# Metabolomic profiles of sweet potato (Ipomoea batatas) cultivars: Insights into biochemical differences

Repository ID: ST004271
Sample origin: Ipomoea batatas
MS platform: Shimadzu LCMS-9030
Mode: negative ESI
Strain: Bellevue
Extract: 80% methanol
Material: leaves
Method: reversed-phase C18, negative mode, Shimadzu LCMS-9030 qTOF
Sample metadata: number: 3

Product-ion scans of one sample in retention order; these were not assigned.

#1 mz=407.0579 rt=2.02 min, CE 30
175.0271 867
177.0193 999

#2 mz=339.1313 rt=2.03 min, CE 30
105.0336 60
133.0280 67
177.0189 999

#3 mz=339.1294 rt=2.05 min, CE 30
133.0287 117
177.0189 999

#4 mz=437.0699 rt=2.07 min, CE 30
135.0441 179
161.0229 128
179.0342 382
201.0164 305
207.0505 156
313.0320 92
391.0652 999

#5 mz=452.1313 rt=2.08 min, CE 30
290.0732 999

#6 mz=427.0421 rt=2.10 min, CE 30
201.0159 549
207.0508 792
391.0667 999

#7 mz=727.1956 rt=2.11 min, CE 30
175.0251 785
199.0264 999
623.1483 497
727.1951 517

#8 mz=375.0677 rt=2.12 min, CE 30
177.0187 999
201.0157 284

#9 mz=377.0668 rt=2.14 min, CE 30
135.0445 479
177.0194 812
179.0336 999

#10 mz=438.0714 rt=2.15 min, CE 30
179.0336 164
392.0708 999

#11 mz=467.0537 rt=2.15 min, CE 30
207.0505 999

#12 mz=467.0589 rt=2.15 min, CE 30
207.0507 999

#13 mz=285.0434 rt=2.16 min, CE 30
119.0496 999
120.9967 368

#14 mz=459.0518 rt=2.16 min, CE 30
207.0508 999

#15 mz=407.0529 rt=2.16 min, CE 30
177.0163 999
177.0228 635

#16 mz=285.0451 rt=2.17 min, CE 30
119.0501 999

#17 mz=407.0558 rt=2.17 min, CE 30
177.0187 999

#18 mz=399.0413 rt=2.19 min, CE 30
153.0183 905
179.0329 999
319.0789 488

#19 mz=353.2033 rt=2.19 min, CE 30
134.0381 48
135.0447 999
137.0238 52
155.0325 50
161.0246 73
173.0453 398
179.0345 351
191.0555 513

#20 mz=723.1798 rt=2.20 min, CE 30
173.0466 470
353.0894 999

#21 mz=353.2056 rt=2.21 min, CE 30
111.0444 51
134.0365 42
135.0447 999
137.0238 62
155.0342 42
161.0234 42
173.0454 553
179.0356 248
191.0557 528

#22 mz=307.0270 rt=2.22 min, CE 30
119.0488 999

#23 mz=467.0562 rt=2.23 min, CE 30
207.0509 999

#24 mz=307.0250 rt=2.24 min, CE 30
102.9850 999

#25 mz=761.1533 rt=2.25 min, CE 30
178.1448 82
391.0659 999

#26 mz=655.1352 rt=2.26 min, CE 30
120.9964 427
207.0500 999

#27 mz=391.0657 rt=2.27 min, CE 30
135.0443 999
201.0170 833
391.0681 759

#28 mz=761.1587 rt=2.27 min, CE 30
391.0641 999
761.1601 186

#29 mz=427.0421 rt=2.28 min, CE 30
135.0454 320
179.0353 361
207.0515 663
391.0656 999

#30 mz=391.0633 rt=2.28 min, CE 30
127.0385 999
